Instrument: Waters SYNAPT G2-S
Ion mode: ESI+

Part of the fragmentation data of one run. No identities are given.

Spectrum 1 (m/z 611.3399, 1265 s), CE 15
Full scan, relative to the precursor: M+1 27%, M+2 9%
513.3672 / 100
261.1220 / 51
514.3704 / 14
513.3538 / 13
515.3592 / 12
515.3740 / 9
209.9074 / 9
168.8057 / 9
286.1651 / 8
243.1110 / 8

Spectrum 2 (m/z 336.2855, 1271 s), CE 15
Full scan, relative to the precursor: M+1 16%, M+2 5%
238.2193 / 100
182.1530 / 89
276.7639 / 79
336.2831 / 71
190.1432 / 68
102.9695 / 65
159.1167 / 65
254.7834 / 63
261.0988 / 63
89.9515 / 54

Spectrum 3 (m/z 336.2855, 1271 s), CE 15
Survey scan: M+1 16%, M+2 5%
265.2011 / 100
240.2153 / 31
331.1807 / 29
195.8609 / 24
53.9864 / 23
320.2856 / 23
147.1171 / 23
85.1024 / 21
220.1246 / 20
273.8247 / 20

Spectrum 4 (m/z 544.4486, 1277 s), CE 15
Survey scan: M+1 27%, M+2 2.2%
355.2745 / 100
384.3180 / 88
383.3129 / 77
355.2865 / 60
356.2871 / 57
127.1113 / 42
436.8404 / 35
452.3126 / 33
414.8256 / 32
337.8645 / 31

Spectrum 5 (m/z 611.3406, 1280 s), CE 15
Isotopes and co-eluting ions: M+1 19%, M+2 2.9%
261.1234 / 100
513.3712 / 67
513.3605 / 56
514.3661 / 51
466.5523 / 36
514.3744 / 23
248.3036 / 23
570.0291 / 18
505.2704 / 17
421.9715 / 16

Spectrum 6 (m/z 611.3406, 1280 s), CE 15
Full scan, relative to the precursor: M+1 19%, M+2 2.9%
513.3651 / 100
261.1247 / 61
184.0965 / 19
545.1140 / 16
216.9991 / 13
576.4421 / 11
514.3679 / 9
85.0636 / 7
124.0746 / 7
514.3773 / 7

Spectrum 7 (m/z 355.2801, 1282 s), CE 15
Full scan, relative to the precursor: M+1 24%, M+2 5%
335.2977 / 100
241.0425 / 98
343.3097 / 91
220.0962 / 84
207.1845 / 77
119.0847 / 74
286.9143 / 74
305.7212 / 74
339.7635 / 72
342.2390 / 72

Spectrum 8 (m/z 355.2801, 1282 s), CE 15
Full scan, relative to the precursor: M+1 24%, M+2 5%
188.8842 / 100
119.0829 / 89
79.0538 / 86
177.1637 / 82
208.0707 / 76
109.1009 / 64
236.8382 / 51
120.0880 / 47
125.0807 / 47
189.1650 / 47

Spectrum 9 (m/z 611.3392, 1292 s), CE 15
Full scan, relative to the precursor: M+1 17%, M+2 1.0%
513.3633 / 100
261.1222 / 79
514.3638 / 43
148.1738 / 41
432.0760 / 23
396.4524 / 17
142.0857 / 17
596.6646 / 15
431.7944 / 15
257.2467 / 14

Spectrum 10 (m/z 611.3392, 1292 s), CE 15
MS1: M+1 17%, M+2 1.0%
513.3638 / 100
261.1228 / 62
513.3721 / 35
243.1113 / 22
263.1150 / 17
514.3632 / 14
182.0818 / 13
603.7470 / 11
359.0979 / 11
515.3635 / 11

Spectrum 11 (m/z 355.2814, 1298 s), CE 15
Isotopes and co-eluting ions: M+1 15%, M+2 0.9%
327.1482 / 100
291.8205 / 97
308.1191 / 95
332.8463 / 88
324.7280 / 80
107.0817 / 77
212.1403 / 75
280.2056 / 72
234.9217 / 69
75.9789 / 66

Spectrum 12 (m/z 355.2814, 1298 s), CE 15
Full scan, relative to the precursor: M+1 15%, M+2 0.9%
80.9484 / 100
116.0614 / 91
137.1304 / 57
231.2114 / 45
99.9884 / 44
109.9851 / 43
256.1117 / 42
108.9054 / 40
256.1995 / 35
93.0666 / 32
